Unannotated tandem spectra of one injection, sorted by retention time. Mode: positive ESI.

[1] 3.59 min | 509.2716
{89.061, 16}, {103.076, 31}, {114.092, 12}, {133.088, 8}, {147.103, 6}, {149.073, 6}, {155.072, 7}, {158.118, 10}, {171.086, 8}, {173.083, 5}, {191.062, 5}, {193.100, 7}, {509.272, 999}

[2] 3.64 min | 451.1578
{83.050, 25}, {111.044, 88}, {114.091, 628}, {115.095, 40}, {129.055, 28}, {155.070, 342}, {156.073, 25}, {158.117, 36}, {173.081, 229}, {177.127, 62}, {217.107, 229}, {218.110, 23}, {219.076, 189}, {229.154, 48}, {237.087, 28}, {247.165, 32}, {249.148, 45}, {261.133, 64}, {405.274, 45}, {433.206, 68}, {434.209, 26}, {451.158, 999}

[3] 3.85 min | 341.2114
{87.045, 36}, {89.060, 887}, {90.063, 41}, {103.076, 999}, {104.079, 67}, {133.086, 430}, {134.089, 32}, {147.101, 240}, {149.071, 40}, {155.070, 33}, {177.112, 79}, {187.097, 34}, {270.121, 69}

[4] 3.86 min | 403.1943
{83.050, 88}, {89.060, 38}, {111.044, 167}, {114.091, 88}, {115.075, 33}, {127.075, 49}, {129.055, 63}, {129.091, 63}, {155.070, 999}, {156.073, 104}, {158.117, 107}, {187.096, 194}, {359.169, 32}, {403.190, 144}

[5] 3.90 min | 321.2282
{75.100, 370}, {83.051, 43}, {89.061, 50}, {99.092, 41}, {100.076, 309}, {101.061, 29}, {103.077, 65}, {111.046, 111}, {114.093, 25}, {129.055, 39}, {149.073, 28}, {155.070, 243}, {156.177, 25}, {173.081, 248}, {175.089, 25}, {199.099, 30}, {204.153, 25}, {217.107, 412}, {248.139, 748}, {249.142, 135}, {261.137, 36}, {321.228, 999}

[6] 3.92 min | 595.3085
{130.159, 6}, {595.308, 999}

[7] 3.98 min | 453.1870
{83.050, 67}, {111.044, 173}, {129.055, 51}, {155.070, 733}, {156.073, 140}, {157.075, 50}, {173.081, 342}, {174.084, 46}, {175.050, 76}, {175.086, 53}, {217.107, 278}, {218.110, 47}, {219.076, 999}, {220.079, 140}, {236.080, 121}, {237.086, 129}, {261.133, 173}, {263.103, 42}, {281.113, 69}, {325.139, 45}, {435.218, 109}, {453.182, 69}

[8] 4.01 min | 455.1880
{455.129, 44}, {455.188, 999}

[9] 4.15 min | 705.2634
{103.076, 51}, {145.017, 38}, {155.070, 34}, {158.117, 47}, {163.028, 220}, {181.038, 44}, {207.054, 27}, {251.080, 821}, {252.083, 80}, {255.053, 70}, {273.064, 505}, {274.068, 60}, {291.075, 133}, {317.090, 41}, {339.111, 25}, {361.116, 356}, {362.119, 61}, {471.154, 39}, {489.164, 61}, {705.265, 999}

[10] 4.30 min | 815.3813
{83.050, 52}, {111.044, 213}, {129.055, 53}, {149.071, 219}, {155.070, 999}, {156.073, 82}, {173.081, 490}, {175.050, 61}, {175.087, 60}, {193.097, 280}, {213.102, 154}, {217.107, 476}, {259.107, 357}, {260.110, 51}, {261.133, 81}, {303.133, 52}, {365.170, 200}, {366.174, 54}, {389.180, 101}, {433.206, 225}, {581.270, 58}, {649.305, 51}

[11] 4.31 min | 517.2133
{87.045, 128}, {89.060, 673}, {103.076, 832}, {114.092, 82}, {133.086, 423}, {147.102, 254}, {155.070, 173}, {163.028, 328}, {173.083, 69}, {177.112, 120}, {181.038, 62}, {206.090, 89}, {251.080, 999}, {252.083, 106}, {255.053, 129}, {273.064, 502}, {274.068, 68}, {291.075, 93}, {361.117, 359}, {433.206, 70}, {475.204, 89}, {489.164, 120}

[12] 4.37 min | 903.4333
{83.050, 55}, {111.044, 182}, {129.055, 48}, {149.071, 215}, {155.070, 999}, {156.073, 82}, {173.081, 311}, {175.050, 58}, {175.087, 64}, {193.097, 243}, {213.102, 126}, {217.107, 400}, {218.110, 46}, {259.107, 302}, {260.111, 48}, {261.133, 109}, {365.170, 170}, {389.180, 54}, {433.206, 207}, {434.210, 54}, {581.270, 55}, {649.306, 95}

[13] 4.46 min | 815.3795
{83.050, 56}, {111.044, 238}, {129.055, 63}, {149.071, 206}, {155.070, 999}, {156.073, 91}, {173.081, 511}, {175.050, 63}, {175.087, 56}, {193.097, 274}, {213.102, 105}, {217.107, 480}, {218.110, 61}, {231.112, 77}, {259.107, 396}, {260.111, 57}, {261.133, 65}, {303.133, 62}, {365.170, 231}, {366.173, 55}, {389.180, 94}, {433.206, 197}

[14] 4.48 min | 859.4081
{83.050, 57}, {111.044, 195}, {129.055, 59}, {149.073, 126}, {155.070, 999}, {156.076, 83}, {173.081, 439}, {175.089, 211}, {193.097, 278}, {213.102, 82}, {217.107, 400}, {218.110, 49}, {231.113, 54}, {237.123, 45}, {259.108, 239}, {261.133, 93}, {303.134, 109}, {365.170, 139}, {389.180, 119}, {409.196, 54}, {433.206, 135}, {605.279, 47}

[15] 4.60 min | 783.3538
{83.050, 103}, {101.060, 84}, {111.044, 509}, {129.055, 186}, {149.071, 200}, {155.070, 999}, {156.076, 78}, {158.118, 67}, {173.081, 547}, {185.081, 145}, {193.097, 149}, {213.105, 66}, {217.107, 409}, {229.107, 117}, {259.107, 201}, {273.097, 188}, {365.170, 94}, {401.180, 253}, {433.206, 140}, {617.280, 295}, {618.282, 113}, {783.351, 148}

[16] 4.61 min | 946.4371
{83.050, 56}, {100.076, 56}, {107.071, 59}, {111.044, 223}, {128.071, 205}, {149.071, 285}, {155.070, 999}, {156.076, 72}, {173.081, 307}, {192.077, 181}, {193.100, 147}, {198.079, 82}, {217.107, 375}, {219.076, 233}, {236.103, 75}, {255.134, 136}, {259.108, 176}, {261.133, 111}, {365.171, 135}, {408.176, 165}, {433.206, 144}, {649.307, 54}

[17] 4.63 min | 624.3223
{83.050, 45}, {89.060, 66}, {103.076, 228}, {111.044, 146}, {113.060, 999}, {114.063, 64}, {133.086, 40}, {147.101, 67}, {155.070, 827}, {156.073, 80}, {173.081, 239}, {175.096, 99}, {217.107, 360}, {218.110, 48}, {225.043, 316}, {226.043, 62}, {227.022, 48}, {261.133, 125}, {329.159, 144}, {389.181, 49}, {433.206, 323}, {434.210, 81}

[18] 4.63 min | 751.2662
{83.050, 8}, {87.045, 12}, {89.061, 16}, {103.076, 32}, {111.046, 25}, {114.092, 30}, {123.082, 23}, {149.071, 27}, {155.070, 92}, {156.076, 12}, {158.120, 55}, {173.081, 44}, {193.100, 21}, {217.107, 32}, {219.076, 26}, {240.232, 25}, {245.190, 14}, {251.082, 6}, {376.140, 23}, {395.237, 19}, {395.740, 15}, {751.267, 999}

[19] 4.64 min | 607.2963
{83.050, 59}, {89.060, 80}, {103.076, 69}, {111.044, 180}, {113.060, 999}, {114.063, 64}, {114.091, 63}, {129.055, 50}, {149.071, 61}, {155.070, 984}, {156.073, 90}, {173.081, 271}, {175.097, 48}, {217.107, 334}, {218.110, 52}, {219.076, 78}, {233.092, 54}, {261.133, 108}, {329.159, 91}, {389.180, 48}, {433.206, 237}, {434.210, 62}

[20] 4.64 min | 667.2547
{89.060, 28}, {103.076, 108}, {111.044, 33}, {133.086, 22}, {147.102, 35}, {155.070, 150}, {156.073, 11}, {173.081, 75}, {217.107, 83}, {219.076, 24}, {225.043, 164}, {226.043, 14}, {227.022, 28}, {251.058, 19}, {261.133, 17}, {389.180, 20}, {433.206, 38}, {493.214, 20}, {501.182, 10}, {519.194, 19}, {649.308, 10}, {667.258, 999}

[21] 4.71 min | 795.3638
{83.050, 49}, {101.060, 32}, {111.044, 193}, {127.075, 31}, {129.055, 51}, {155.070, 999}, {156.073, 79}, {173.081, 584}, {174.084, 50}, {199.096, 34}, {217.107, 441}, {218.110, 50}, {259.107, 35}, {261.133, 42}, {345.154, 35}, {389.180, 138}, {433.206, 220}, {434.210, 47}, {649.305, 43}

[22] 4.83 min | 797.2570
{87.045, 49}, {103.076, 55}, {155.070, 146}, {163.028, 82}, {173.081, 39}, {217.107, 56}, {251.080, 792}, {252.083, 64}, {255.053, 41}, {273.064, 185}, {291.075, 44}, {317.090, 59}, {361.116, 999}, {362.120, 155}, {433.207, 33}, {471.153, 249}, {472.157, 62}, {577.217, 39}

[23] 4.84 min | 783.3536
{83.050, 113}, {101.060, 74}, {103.076, 76}, {111.044, 533}, {129.055, 231}, {149.071, 206}, {155.070, 999}, {156.076, 75}, {173.081, 643}, {185.081, 232}, {193.097, 80}, {217.107, 526}, {229.111, 125}, {231.112, 71}, {259.107, 256}, {333.145, 72}, {365.170, 76}, {401.180, 240}, {433.206, 136}, {617.279, 285}, {618.282, 122}, {783.352, 167}

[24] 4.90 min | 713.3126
{83.050, 53}, {89.060, 46}, {107.071, 86}, {111.044, 223}, {127.075, 40}, {129.055, 46}, {155.070, 999}, {156.073, 92}, {173.081, 331}, {217.107, 502}, {218.110, 66}, {219.076, 630}, {220.079, 91}, {261.133, 113}, {263.103, 51}, {281.113, 129}, {325.139, 76}, {389.180, 72}, {433.206, 297}, {434.209, 76}, {435.172, 68}, {713.311, 54}

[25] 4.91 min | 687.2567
{103.076, 8}, {149.073, 5}, {155.070, 17}, {173.081, 8}, {217.110, 9}, {687.262, 999}

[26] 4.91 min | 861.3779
{107.070, 77}, {111.044, 225}, {149.071, 391}, {155.070, 999}, {156.073, 82}, {173.081, 291}, {175.050, 85}, {175.086, 99}, {193.097, 325}, {213.102, 116}, {217.107, 408}, {219.076, 450}, {241.097, 69}, {259.107, 371}, {261.133, 85}, {281.113, 68}, {303.133, 64}, {323.113, 95}, {365.170, 280}, {366.173, 63}, {433.206, 165}, {581.270, 63}

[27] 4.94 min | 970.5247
{83.050, 59}, {111.044, 136}, {127.075, 38}, {129.055, 43}, {140.037, 343}, {155.070, 999}, {156.073, 81}, {173.081, 244}, {217.107, 320}, {218.110, 34}, {322.204, 48}, {389.180, 43}, {433.206, 39}, {605.280, 60}, {649.306, 403}, {650.309, 156}

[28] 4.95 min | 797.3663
{83.050, 71}, {111.044, 204}, {129.055, 57}, {149.071, 129}, {155.070, 999}, {156.073, 82}, {173.081, 216}, {175.050, 54}, {193.097, 172}, {213.102, 76}, {217.107, 198}, {231.113, 142}, {241.097, 77}, {259.107, 503}, {260.111, 88}, {261.133, 42}, {303.133, 142}, {365.170, 84}, {433.207, 64}, {475.205, 67}, {519.233, 41}, {797.369, 112}

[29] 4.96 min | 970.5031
{83.050, 59}, {111.044, 143}, {127.075, 37}, {129.055, 37}, {140.037, 338}, {155.070, 999}, {156.073, 80}, {173.081, 242}, {217.107, 320}, {218.110, 32}, {322.204, 46}, {389.180, 41}, {605.280, 50}, {649.305, 334}, {650.309, 119}

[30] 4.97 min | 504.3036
{103.076, 999}, {104.079, 55}, {115.075, 34}, {147.047, 68}, {147.101, 250}, {155.070, 56}, {159.101, 36}, {181.071, 62}, {191.073, 49}, {207.087, 129}, {251.112, 87}, {344.130, 132}

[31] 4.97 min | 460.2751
{103.076, 999}, {104.079, 54}, {109.032, 30}, {135.047, 62}, {147.047, 58}, {147.101, 375}, {159.101, 30}, {181.071, 86}, {207.086, 200}, {208.087, 36}, {251.113, 56}

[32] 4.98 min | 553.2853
{89.061, 11}, {103.076, 28}, {111.044, 10}, {133.088, 7}, {147.102, 9}, {155.070, 30}, {173.081, 13}, {208.105, 7}, {217.110, 9}, {301.168, 5}, {344.136, 7}, {345.188, 24}, {553.283, 999}

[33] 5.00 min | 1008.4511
{111.044, 52}, {114.092, 75}, {149.071, 53}, {155.070, 214}, {158.117, 159}, {163.028, 74}, {173.083, 82}, {217.107, 76}, {219.077, 47}, {251.080, 287}, {255.054, 76}, {273.064, 306}, {291.075, 56}, {343.112, 38}, {360.151, 737}, {361.121, 98}, {361.161, 100}, {366.169, 84}, {378.162, 999}, {379.165, 160}, {396.173, 61}, {1008.449, 648}

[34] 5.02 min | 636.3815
{87.045, 34}, {89.060, 59}, {95.016, 42}, {103.076, 999}, {104.079, 49}, {111.044, 43}, {115.075, 42}, {117.091, 33}, {133.086, 33}, {147.047, 141}, {147.101, 283}, {155.070, 115}, {159.101, 36}, {173.081, 51}, {181.071, 34}, {191.073, 63}, {207.086, 51}, {217.107, 37}, {251.112, 51}

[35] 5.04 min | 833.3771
{83.050, 88}, {101.060, 57}, {111.044, 440}, {123.081, 40}, {127.075, 38}, {129.055, 154}, {147.065, 41}, {155.070, 999}, {156.073, 79}, {173.081, 405}, {174.084, 33}, {175.074, 35}, {185.081, 36}, {199.096, 34}, {217.107, 351}, {218.110, 42}, {229.107, 128}, {389.180, 70}, {433.206, 105}, {833.376, 429}

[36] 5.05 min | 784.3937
{83.050, 48}, {101.060, 82}, {103.076, 32}, {111.044, 154}, {127.075, 31}, {129.055, 52}, {155.070, 999}, {156.073, 108}, {173.081, 307}, {174.084, 31}, {217.107, 305}, {218.110, 47}, {261.133, 112}, {389.181, 69}, {433.206, 101}, {434.209, 45}, {477.232, 40}, {605.279, 38}, {649.306, 76}, {650.310, 35}, {693.332, 162}, {694.336, 67}

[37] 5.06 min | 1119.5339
{83.050, 64}, {111.044, 197}, {129.055, 51}, {149.071, 134}, {155.070, 999}, {156.073, 78}, {173.081, 257}, {175.050, 46}, {175.087, 43}, {193.097, 191}, {213.102, 70}, {217.107, 308}, {231.112, 88}, {259.107, 312}, {260.111, 43}, {261.133, 84}, {303.133, 54}, {365.170, 144}, {389.179, 49}, {433.206, 139}, {581.268, 40}, {649.306, 69}

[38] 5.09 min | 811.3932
{83.050, 66}, {89.060, 31}, {101.060, 582}, {103.076, 38}, {111.044, 172}, {127.076, 44}, {129.055, 43}, {149.071, 33}, {155.070, 999}, {156.073, 93}, {163.096, 34}, {173.081, 260}, {217.107, 339}, {218.113, 36}, {261.133, 70}, {317.159, 107}, {389.180, 47}, {433.206, 227}, {434.210, 62}, {649.308, 78}

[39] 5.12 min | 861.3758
{83.050, 59}, {107.071, 66}, {111.044, 219}, {149.071, 336}, {155.070, 999}, {156.073, 86}, {173.081, 257}, {175.087, 80}, {193.097, 300}, {217.107, 311}, {219.076, 432}, {231.112, 69}, {241.097, 92}, {259.107, 290}, {281.113, 58}, {303.133, 80}, {347.160, 53}, {365.170, 258}, {366.174, 54}, {433.206, 109}, {581.270, 58}, {861.374, 57}

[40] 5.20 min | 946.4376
{83.050, 60}, {107.070, 47}, {111.044, 188}, {127.075, 40}, {129.055, 45}, {155.070, 999}, {156.073, 82}, {173.081, 312}, {217.107, 382}, {218.110, 40}, {219.076, 443}, {220.079, 52}, {261.133, 86}, {263.102, 44}, {281.113, 73}, {325.138, 39}, {389.180, 54}, {433.206, 188}, {434.209, 39}, {435.173, 48}, {649.305, 73}, {929.412, 41}

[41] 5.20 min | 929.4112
{83.050, 66}, {107.070, 37}, {111.044, 208}, {127.075, 44}, {129.055, 41}, {155.070, 999}, {156.073, 87}, {173.081, 287}, {199.096, 33}, {217.107, 331}, {218.110, 36}, {219.076, 428}, {220.079, 45}, {261.133, 64}, {263.102, 47}, {281.113, 47}, {325.139, 31}, {389.180, 50}, {433.206, 131}, {434.209, 33}, {435.174, 38}, {649.305, 52}

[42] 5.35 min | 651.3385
{83.050, 82}, {101.060, 47}, {103.076, 48}, {111.044, 251}, {112.048, 35}, {127.075, 42}, {129.055, 100}, {155.070, 999}, {156.073, 239}, {157.075, 37}, {173.081, 497}, {174.084, 101}, {217.107, 336}, {218.110, 100}, {227.128, 41}, {245.138, 32}, {389.180, 61}, {390.183, 37}, {433.206, 37}, {633.311, 221}, {634.314, 164}, {635.317, 56}

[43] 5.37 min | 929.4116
{83.050, 67}, {107.070, 50}, {111.044, 203}, {127.075, 40}, {129.055, 31}, {155.070, 999}, {156.073, 87}, {173.081, 286}, {199.096, 38}, {217.107, 383}, {218.110, 40}, {219.076, 470}, {220.079, 59}, {261.133, 88}, {263.102, 39}, {281.113, 75}, {325.139, 60}, {389.180, 57}, {433.206, 168}, {434.210, 42}, {435.174, 52}, {649.306, 65}

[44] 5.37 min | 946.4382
{83.050, 59}, {107.070, 52}, {111.044, 202}, {127.075, 36}, {155.070, 999}, {156.073, 85}, {173.081, 297}, {199.096, 39}, {217.107, 395}, {218.110, 41}, {219.076, 477}, {220.079, 58}, {261.133, 99}, {263.102, 43}, {281.113, 89}, {325.139, 61}, {389.180, 59}, {433.206, 201}, {434.209, 51}, {435.174, 58}, {649.306, 85}, {929.411, 39}

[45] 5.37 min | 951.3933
{155.070, 16}, {217.109, 5}, {473.206, 6}, {689.312, 7}, {759.356, 6}, {907.405, 19}, {908.406, 10}, {951.393, 999}

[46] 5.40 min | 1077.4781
{83.050, 62}, {107.071, 51}, {111.044, 229}, {129.055, 57}, {149.071, 319}, {155.070, 999}, {156.074, 67}, {173.081, 284}, {175.050, 69}, {175.087, 82}, {193.097, 260}, {213.102, 101}, {217.107, 292}, {219.076, 335}, {231.112, 62}, {241.097, 69}, {259.107, 307}, {261.133, 64}, {303.133, 60}, {323.113, 66}, {365.170, 151}, {433.206, 98}

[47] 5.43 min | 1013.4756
{83.050, 79}, {111.044, 220}, {129.054, 44}, {149.071, 96}, {155.070, 999}, {156.074, 83}, {173.081, 221}, {175.050, 68}, {193.097, 157}, {213.102, 71}, {217.107, 202}, {231.113, 146}, {241.097, 73}, {251.080, 118}, {259.107, 448}, {260.111, 61}, {261.133, 56}, {303.133, 139}, {361.116, 138}, {365.170, 57}, {433.207, 58}, {475.207, 57}

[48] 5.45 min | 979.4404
{83.050, 115}, {101.060, 72}, {111.044, 432}, {129.055, 141}, {147.067, 41}, {155.070, 999}, {156.076, 89}, {173.081, 619}, {174.084, 51}, {185.083, 118}, {199.096, 35}, {217.107, 416}, {218.110, 42}, {229.111, 91}, {345.154, 37}, {389.180, 95}, {401.180, 316}, {402.183, 58}, {433.206, 106}, {573.252, 39}, {617.279, 127}, {618.285, 49}

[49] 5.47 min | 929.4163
{83.050, 67}, {111.044, 191}, {127.076, 38}, {129.055, 56}, {155.070, 999}, {156.073, 106}, {173.081, 252}, {174.084, 33}, {199.097, 35}, {201.112, 41}, {217.107, 295}, {218.110, 41}, {219.076, 317}, {220.079, 37}, {261.133, 65}, {281.113, 40}, {325.139, 37}, {389.179, 44}, {433.206, 150}, {434.209, 38}, {435.173, 34}, {649.305, 52}

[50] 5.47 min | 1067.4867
{83.050, 109}, {101.060, 58}, {111.044, 357}, {127.075, 37}, {129.055, 128}, {155.070, 999}, {156.073, 82}, {173.081, 432}, {174.084, 36}, {185.081, 73}, {199.096, 35}, {200.237, 90}, {201.240, 48}, {217.107, 320}, {218.110, 34}, {229.107, 74}, {261.133, 56}, {389.180, 71}, {401.180, 187}, {402.183, 41}, {433.206, 102}, {617.279, 56}

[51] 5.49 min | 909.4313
{83.050, 70}, {111.044, 175}, {127.075, 48}, {129.055, 37}, {155.070, 999}, {156.073, 81}, {173.081, 245}, {217.107, 211}, {261.133, 46}, {389.180, 45}, {433.206, 63}

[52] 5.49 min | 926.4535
{83.050, 57}, {111.044, 145}, {127.075, 39}, {129.055, 43}, {155.070, 999}, {156.073, 99}, {173.081, 240}, {199.096, 31}, {217.107, 224}, {261.133, 48}, {389.180, 47}, {433.207, 62}, {865.405, 37}, {866.407, 32}, {909.431, 64}, {910.434, 37}

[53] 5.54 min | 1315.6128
{83.050, 70}, {111.044, 164}, {127.075, 44}, {129.055, 46}, {155.070, 999}, {156.073, 72}, {173.081, 292}, {199.096, 32}, {217.107, 255}, {261.133, 57}, {389.180, 76}, {433.206, 120}, {452.180, 367}, {452.681, 108}, {649.305, 54}

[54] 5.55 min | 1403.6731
{83.050, 71}, {111.044, 163}, {127.075, 45}, {129.055, 46}, {155.070, 999}, {156.073, 67}, {173.081, 238}, {199.096, 32}, {217.107, 266}, {261.133, 92}, {389.180, 49}, {433.206, 120}, {477.232, 38}, {649.306, 64}

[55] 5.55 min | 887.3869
{155.072, 7}, {887.387, 999}

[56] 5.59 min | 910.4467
{83.050, 61}, {111.044, 192}, {127.075, 46}, {129.055, 55}, {155.070, 999}, {156.074, 125}, {173.081, 248}, {199.096, 30}, {217.107, 222}, {261.133, 49}, {389.180, 43}, {433.206, 71}, {865.405, 50}

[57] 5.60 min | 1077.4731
{83.050, 67}, {107.070, 49}, {111.044, 220}, {129.055, 55}, {149.071, 299}, {155.070, 999}, {156.073, 87}, {173.081, 244}, {175.050, 54}, {175.087, 72}, {193.097, 257}, {213.102, 53}, {217.107, 312}, {219.076, 378}, {231.112, 86}, {241.097, 78}, {259.107, 307}, {261.133, 57}, {303.133, 88}, {365.170, 197}, {433.206, 90}, {581.271, 49}

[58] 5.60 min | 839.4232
{83.050, 55}, {85.065, 34}, {111.044, 162}, {127.075, 39}, {129.055, 45}, {129.091, 436}, {130.094, 37}, {155.070, 999}, {156.073, 96}, {173.081, 282}, {199.096, 34}, {217.107, 350}, {218.110, 42}, {261.133, 75}, {345.190, 62}, {389.180, 70}, {433.206, 198}, {434.210, 47}, {649.305, 52}

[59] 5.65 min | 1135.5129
{103.077, 13}, {111.046, 13}, {155.072, 41}, {156.076, 6}, {173.084, 13}, {187.099, 11}, {217.109, 6}, {270.315, 164}, {271.323, 52}, {285.013, 7}, {399.168, 6}, {469.209, 6}, {473.207, 16}, {543.250, 5}, {615.274, 14}, {685.316, 6}, {689.312, 14}, {759.349, 11}, {831.371, 6}, {905.403, 6}, {1135.513, 999}

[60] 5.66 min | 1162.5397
{83.050, 59}, {111.044, 175}, {127.076, 45}, {129.055, 42}, {155.070, 999}, {156.073, 83}, {173.081, 273}, {199.096, 30}, {217.107, 319}, {218.110, 33}, {219.076, 354}, {220.079, 38}, {261.133, 68}, {263.103, 36}, {281.113, 41}, {325.138, 33}, {389.180, 56}, {433.207, 135}, {435.176, 42}, {649.306, 61}

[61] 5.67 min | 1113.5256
{83.050, 84}, {111.044, 213}, {115.076, 58}, {127.075, 43}, {129.055, 88}, {143.070, 56}, {155.070, 999}, {156.073, 77}, {161.081, 64}, {173.081, 195}, {187.096, 263}, {217.107, 243}, {261.133, 64}, {389.180, 39}, {403.196, 81}, {433.206, 139}, {649.306, 77}

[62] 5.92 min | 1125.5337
{83.050, 74}, {111.044, 164}, {127.075, 48}, {129.055, 38}, {155.070, 999}, {156.073, 74}, {173.081, 225}, {217.107, 186}, {261.133, 39}, {389.180, 36}, {433.206, 44}

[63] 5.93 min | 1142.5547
{83.050, 72}, {111.044, 172}, {127.075, 48}, {129.055, 41}, {155.070, 999}, {156.073, 85}, {173.081, 249}, {217.107, 212}, {261.133, 42}, {389.180, 37}, {433.206, 50}

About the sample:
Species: Homo sapiens
Instrument: Q Exactive
Study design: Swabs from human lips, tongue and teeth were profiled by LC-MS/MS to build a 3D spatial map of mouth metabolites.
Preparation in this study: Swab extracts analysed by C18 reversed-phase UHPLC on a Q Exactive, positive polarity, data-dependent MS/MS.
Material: mouth swab
Method: C18 RP-UHPLC, Q Exactive, positive mode
Study: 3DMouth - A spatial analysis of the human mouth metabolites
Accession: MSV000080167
